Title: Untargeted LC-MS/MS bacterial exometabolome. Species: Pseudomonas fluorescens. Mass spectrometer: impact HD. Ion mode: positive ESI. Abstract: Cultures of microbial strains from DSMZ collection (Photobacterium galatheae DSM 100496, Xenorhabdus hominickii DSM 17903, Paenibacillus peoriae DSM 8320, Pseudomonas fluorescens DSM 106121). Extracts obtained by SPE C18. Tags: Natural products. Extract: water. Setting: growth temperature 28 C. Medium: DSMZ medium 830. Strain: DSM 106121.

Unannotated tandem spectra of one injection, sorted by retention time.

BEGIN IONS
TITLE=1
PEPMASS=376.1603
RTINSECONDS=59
217.0573 100
102.0109 78
83.9961 59
181.0297 57
86.0488 44
132.0636 43
199.0445 36
182.0160 24
154.0155 21
197.1011 20
201.0971 20
245.0545 19
172.0295 18
243.1103 16
130.0119 16
247.1062 16
87.9922 15
133.0238 14
218.0577 12
294.1295 11
171.0457 11
155.0486 11
183.0832 10
292.9689 10
129.0296 10
227.0426 9
157.0260 9
317.0367 9
END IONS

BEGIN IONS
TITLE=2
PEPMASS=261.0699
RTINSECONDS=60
98.9307 100
116.9449 51
134.9584 39
167.0499 37
110.0286 35
195.0478 24
83.9964 22
152.9723 16
132.9940 7
111.0150 7
84.0320 6
176.9752 6
158.9632 6
104.0090 6
139.0139 5
130.0120 5
213.0605 5
194.9898 5
233.0360 5
86.0477 5
118.9786 5
139.0481 4
170.0290 4
150.0206 4
99.9332 3
196.0524 3
117.9503 3
200.9950 3
END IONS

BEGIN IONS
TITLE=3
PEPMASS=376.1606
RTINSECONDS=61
217.0571 100
102.0109 92
181.0310 74
83.9958 73
199.0429 54
86.0484 53
132.0638 41
197.1010 32
201.0963 25
182.0152 22
172.0280 22
154.0164 21
243.1131 18
245.0544 17
247.1039 17
139.0135 16
157.0263 16
133.0221 14
227.0413 14
218.0593 12
149.0244 11
136.0024 11
155.0475 11
166.0529 11
292.9682 10
229.0928 10
87.9932 10
212.0637 10
END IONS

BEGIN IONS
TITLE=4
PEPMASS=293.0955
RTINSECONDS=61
136.0385 100
174.0242 39
165.0224 32
146.0245 20
182.0513 17
119.0085 15
123.0048 14
83.9967 13
132.0057 10
147.0083 8
132.9209 8
150.9333 8
120.0405 7
247.0854 6
137.0405 6
202.0592 6
204.9896 4
166.0223 3
158.0293 3
110.0287 3
175.0222 3
98.9299 3
107.0059 3
118.0239 3
116.9427 3
121.0242 2
125.0321 2
91.0076 2
END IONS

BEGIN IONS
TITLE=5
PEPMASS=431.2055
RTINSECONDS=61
157.0636 100
185.0618 58
227.0777 56
229.0941 48
199.0816 43
344.1671 37
183.0817 34
70.0128 24
314.1201 21
247.1081 16
102.0104 15
83.9959 15
86.0518 11
158.0668 11
129.0609 11
228.0850 10
345.1713 9
431.2066 9
296.1096 8
200.0829 8
171.0452 8
240.1126 7
286.1213 7
211.0831 7
118.0460 7
155.0499 7
197.0982 7
201.0985 7
END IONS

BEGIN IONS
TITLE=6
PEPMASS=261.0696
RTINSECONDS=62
98.9306 100
167.0502 63
116.9445 62
195.0481 39
110.0286 36
134.9578 36
194.9717 33
152.9723 21
83.9966 21
212.9844 16
176.9597 16
158.9448 16
139.0153 13
99.9335 10
102.9266 8
111.0141 7
118.9790 7
233.0379 6
139.0506 5
177.9589 5
86.0482 5
135.9624 5
178.1020 5
167.0205 5
150.0206 5
168.0561 5
213.0616 4
71.9001 4
END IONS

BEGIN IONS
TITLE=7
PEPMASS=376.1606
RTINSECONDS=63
217.0561 100
102.0108 76
181.0301 57
132.0634 55
86.0488 53
83.9958 53
199.0431 42
197.1011 30
201.0965 29
247.1067 26
154.0144 20
87.9920 19
172.0305 19
245.0550 17
182.0151 17
243.1129 17
139.0137 17
149.0245 15
136.0018 14
133.0233 14
155.0453 14
227.0441 13
157.0257 12
200.0339 11
126.0165 10
166.0563 10
183.0830 10
292.9621 10
END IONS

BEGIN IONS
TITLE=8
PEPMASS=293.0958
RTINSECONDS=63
136.0381 100
165.0218 37
174.0229 33
83.9960 27
123.0045 17
182.0513 15
146.0234 14
119.0080 13
132.9218 12
150.9332 12
147.0084 12
137.0411 11
158.0274 9
132.0069 7
166.0275 7
247.0841 6
202.0603 5
130.0246 5
91.0094 5
191.9425 4
107.0060 4
118.0245 4
219.0052 3
120.0389 3
152.9730 3
212.9816 3
148.0131 3
110.0282 3
END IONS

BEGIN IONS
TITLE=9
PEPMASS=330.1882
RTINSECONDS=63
217.0928 100
149.0245 99
104.9901 30
70.0131 24
86.0484 17
218.0989 6
116.0300 6
130.0097 4
150.0297 4
183.1208 4
141.0668 3
199.0779 3
132.9204 3
110.0260 3
102.0096 3
129.0639 3
87.0512 3
243.9790 3
176.9887 2
145.0347 2
151.0896 2
204.9807 2
163.0522 2
258.0697 2
225.0786 2
273.0700 2
156.0453 2
244.9912 2
END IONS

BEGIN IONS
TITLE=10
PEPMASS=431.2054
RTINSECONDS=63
157.0636 100
185.0629 54
199.0792 39
227.0789 38
229.0937 34
344.1677 29
183.0817 22
314.1194 22
70.0133 20
102.0105 13
247.1060 12
132.0628 9
228.0822 9
118.0459 8
326.1513 8
72.0307 8
158.0669 7
296.1052 7
110.0277 7
431.2040 6
83.9950 6
129.0634 6
84.0323 6
187.0450 5
127.0467 5
187.0764 5
149.0258 5
194.9710 5
END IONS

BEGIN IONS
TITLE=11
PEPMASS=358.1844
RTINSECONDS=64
245.0904 100
70.0129 27
86.0485 13
197.1012 12
176.9588 11
212.9829 11
317.0313 9
104.9901 9
246.0949 8
194.9688 7
163.0420 7
133.0225 6
181.0675 6
254.9794 5
183.0826 5
299.0214 4
244.1082 4
148.0255 4
129.0267 4
130.0118 4
229.1277 4
130.0474 4
183.1224 3
139.0496 3
83.9949 3
180.0816 3
129.0654 3
98.0161 3
END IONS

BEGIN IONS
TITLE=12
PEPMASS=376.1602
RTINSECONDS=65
217.0580 100
102.0115 94
181.0296 73
199.0448 63
83.9954 53
86.0483 50
132.0647 41
154.0159 28
182.0141 21
197.1013 20
87.9916 20
157.0262 19
201.0960 19
130.0119 18
149.0238 18
172.0270 18
243.1130 16
136.0036 15
200.0311 13
139.0117 13
171.0457 12
97.9788 12
133.0253 12
109.9813 12
183.0839 11
292.9663 11
212.9829 11
153.0300 11
END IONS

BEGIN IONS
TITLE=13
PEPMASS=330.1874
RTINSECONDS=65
217.0929 100
149.0248 99
70.0136 25
104.9898 13
218.0944 13
183.1193 8
86.0493 8
199.0792 4
98.0164 4
83.9973 3
102.0096 3
110.0297 2
126.0170 2
167.0479 2
116.0301 2
212.9847 2
176.9623 2
211.1190 2
156.9922 2
84.0292 2
130.0239 2
150.9380 2
105.9936 2
129.0695 2
228.0035 2
184.0788 2
162.9421 2
90.0107 2
END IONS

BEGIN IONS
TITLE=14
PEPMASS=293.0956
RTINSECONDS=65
136.0386 100
174.0240 44
165.0217 30
146.0236 18
123.0046 17
182.0536 16
150.9350 13
147.0083 13
83.9954 11
132.0070 11
119.0081 10
132.9218 9
98.9309 7
137.0437 7
158.0281 6
247.0845 5
91.0092 5
166.0255 4
202.0672 4
107.0061 4
74.9750 4
116.9450 4
192.9331 3
120.0405 3
130.0275 3
133.0077 3
194.9688 3
175.0271 3
END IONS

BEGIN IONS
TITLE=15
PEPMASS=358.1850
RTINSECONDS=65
245.0916 100
70.0124 18
86.0489 15
246.0950 11
163.0421 7
197.1015 6
104.9896 5
98.0159 5
133.0240 5
129.0261 4
212.9830 4
183.1180 4
211.1202 4
227.0769 4
84.0334 3
244.1076 3
130.0474 3
181.0657 3
83.9962 3
115.9915 3
148.0306 3
226.1042 3
199.0791 3
208.0811 2
317.0264 2
176.9588 2
147.0407 2
110.0302 2
END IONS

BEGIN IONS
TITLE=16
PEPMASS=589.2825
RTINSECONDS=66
187.0781 100
286.0848 41
285.1007 32
304.0979 22
303.1140 14
202.0557 14
375.1735 11
385.1614 11
188.0812 11
203.0392 11
357.1681 10
287.0855 10
403.1743 10
384.1778 6
173.0956 6
286.1557 6
358.1572 5
268.0724 5
201.0984 5
259.0788 5
257.0976 5
589.2845 5
258.0862 4
174.0240 4
240.0729 4
558.0128 4
189.0584 4
269.0569 4
END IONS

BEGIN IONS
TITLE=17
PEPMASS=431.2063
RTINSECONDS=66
157.0633 100
199.0795 52
185.0633 48
227.0790 40
229.0954 38
344.1683 32
70.0134 25
183.0830 25
314.1192 21
102.0107 20
243.1100 15
186.0653 14
167.0482 14
173.0248 13
345.1744 13
145.0236 11
247.1075 10
132.0619 10
158.0654 8
130.0116 8
148.0252 8
129.0622 8
326.1599 8
431.2074 8
127.0121 8
83.9960 8
72.0289 8
230.0965 7
END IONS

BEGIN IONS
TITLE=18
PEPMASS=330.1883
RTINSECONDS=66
217.0930 100
149.0243 66
70.0131 34
104.9907 19
86.0491 17
218.0959 11
150.0295 4
130.0114 4
199.0794 4
150.9343 3
116.0303 3
129.0636 3
110.0276 3
102.0112 2
71.0155 2
98.0154 2
118.0234 2
211.1159 2
116.9432 2
128.0314 2
183.1178 2
69.0168 2
120.0224 1
82.0167 1
258.1201 1
171.0813 1
219.0063 1
210.9447 1
END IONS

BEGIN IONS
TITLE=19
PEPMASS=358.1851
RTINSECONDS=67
245.0917 100
70.0129 19
86.0483 11
246.0927 9
163.0417 7
197.1008 5
133.0219 4
148.0266 4
87.0077 4
181.0666 4
174.0240 4
83.9947 3
183.0814 3
183.1208 3
104.9895 3
358.1803 3
129.0275 2
292.9708 2
180.0807 2
227.0837 2
208.0828 2
247.0993 2
102.0097 2
110.0337 2
116.0297 2
229.1359 2
199.0781 2
317.0332 2
END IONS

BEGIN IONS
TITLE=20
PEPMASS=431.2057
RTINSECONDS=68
157.0631 100
185.0621 75
227.0774 68
102.0104 54
199.0810 49
344.1684 48
173.0243 46
243.1100 45
229.0936 42
314.1203 26
132.0643 26
197.0983 24
183.0841 24
159.0428 23
247.1056 22
187.0413 21
83.9951 20
70.0123 17
145.0252 17
230.1009 17
141.0300 16
345.1716 16
86.0471 16
302.0824 14
158.0622 12
127.0102 12
228.0815 11
129.0648 11
END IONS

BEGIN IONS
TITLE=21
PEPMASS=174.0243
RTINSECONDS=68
132.0064 100
128.0111 59
146.0240 33
118.0241 31
91.0078 30
104.0061 28
117.0159 12
133.0107 10
150.9330 7
129.0127 6
105.0051 6
147.0276 5
98.9322 4
90.9008 4
174.0237 4
119.0252 3
76.9895 3
130.0274 3
72.8857 2
152.9737 2
156.0094 2
END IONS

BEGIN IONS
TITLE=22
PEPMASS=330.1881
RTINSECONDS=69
217.0935 100
149.0248 67
70.0135 24
86.0490 19
104.9904 15
218.0964 6
199.0834 5
211.1204 4
105.9945 3
98.9294 3
120.0254 3
129.0654 3
150.0257 3
98.0154 3
155.0477 3
187.0768 3
156.0461 3
116.0291 2
142.0516 2
83.9955 2
110.0214 2
130.0136 2
212.1172 2
290.0229 2
330.1873 2
173.0585 2
183.1203 2
157.0269 2
END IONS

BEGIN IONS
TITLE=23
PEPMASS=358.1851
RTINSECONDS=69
245.0909 100
70.0129 22
246.0939 12
86.0496 7
163.0416 6
104.9897 5
227.0791 5
183.1196 5
83.9977 4
174.0231 3
167.0509 3
148.0238 3
71.0163 3
139.0495 3
129.0297 2
181.0683 2
208.0833 2
211.1183 2
292.9694 2
229.1307 2
197.1001 2
133.0235 2
198.1067 2
98.9310 2
199.0782 2
340.1905 2
130.0116 2
98.0138 1
END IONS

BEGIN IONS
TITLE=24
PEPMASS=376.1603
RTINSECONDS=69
217.0568 100
102.0107 79
182.0145 43
83.9958 34
132.0636 28
197.1010 23
86.0489 17
243.1095 17
245.0551 16
199.0429 14
172.0293 13
149.0242 13
133.0236 10
154.0136 10
171.0468 9
201.0957 8
218.0594 8
181.0294 8
130.0124 7
157.0250 6
200.0277 6
226.0571 6
69.9754 6
87.9915 6
103.0154 6
84.9802 6
73.9734 6
87.0519 5
END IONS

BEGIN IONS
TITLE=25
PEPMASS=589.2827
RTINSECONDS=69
187.0789 100
286.0854 39
285.1002 34
304.0971 26
303.1128 21
202.0544 19
385.1636 18
375.1751 17
357.1616 12
384.1760 10
268.0721 9
403.1727 8
188.0813 8
287.0868 8
105.0223 8
259.0817 7
286.1566 6
589.2819 6
386.1675 6
174.0219 6
258.0894 5
299.1069 5
257.0973 5
356.1761 5
203.0388 4
276.1001 4
189.0593 4
558.0068 4
END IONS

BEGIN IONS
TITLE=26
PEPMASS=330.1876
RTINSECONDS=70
217.0931 100
149.0246 82
70.0134 25
104.9902 22
86.0484 11
218.0965 9
150.0252 7
155.0472 5
199.0829 4
116.0289 4
98.0147 4
183.1190 4
132.9928 4
84.0336 3
211.1176 3
83.9968 2
187.0776 2
110.0292 2
219.0991 2
225.0733 2
266.0141 2
104.0069 2
136.0463 2
120.0234 2
95.0153 2
194.9728 2
130.0106 2
197.1037 2
END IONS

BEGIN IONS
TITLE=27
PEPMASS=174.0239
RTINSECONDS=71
132.0065 100
128.0102 69
146.0243 42
118.0230 34
91.0073 31
117.0169 27
104.0056 24
129.0059 10
150.9338 10
132.9208 10
98.9304 9
133.0115 6
174.0222 4
152.9737 4
104.9901 4
108.9161 4
72.8859 3
126.9998 3
119.0283 3
147.0300 3
END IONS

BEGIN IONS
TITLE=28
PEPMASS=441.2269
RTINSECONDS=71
169.1016 100
227.0789 54
197.1004 40
326.1555 24
116.0298 20
70.0130 14
170.1047 10
228.0818 10
198.1056 7
441.2229 5
229.0948 5
201.0951 4
209.0655 4
327.1599 4
83.9955 3
102.0107 3
245.0919 3
181.0670 3
298.1594 3
308.1463 2
120.0401 2
129.0643 2
344.1667 2
72.0295 2
213.0653 2
217.0569 2
117.0335 2
242.0883 1
END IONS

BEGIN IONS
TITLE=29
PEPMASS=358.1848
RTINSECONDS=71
245.0910 100
70.0132 28
246.0960 12
183.1202 7
86.0493 7
148.0250 5
104.9902 4
163.0411 3
317.0291 3
83.9975 3
209.0658 3
339.1910 3
229.1323 3
292.9706 3
247.0907 2
229.0432 2
133.0238 2
211.1189 2
183.0860 2
130.0483 2
181.0689 2
141.0670 2
280.0797 2
208.0797 2
130.0096 2
203.0847 2
122.0303 2
194.9723 2
END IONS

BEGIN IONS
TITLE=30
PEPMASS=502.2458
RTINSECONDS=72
187.0789 100
199.0449 19
217.0566 15
188.0827 12
189.0576 10
227.0408 9
102.0114 8
171.0444 8
126.0144 6
298.1223 6
72.0296 5
132.0645 5
83.9959 5
356.0980 5
197.1009 5
243.1098 5
70.0136 4
245.0542 4
132.0411 4
181.0307 4
86.0484 3
243.0927 3
310.0871 3
198.0632 3
129.0650 3
182.0151 3
328.0985 2
286.1617 2
END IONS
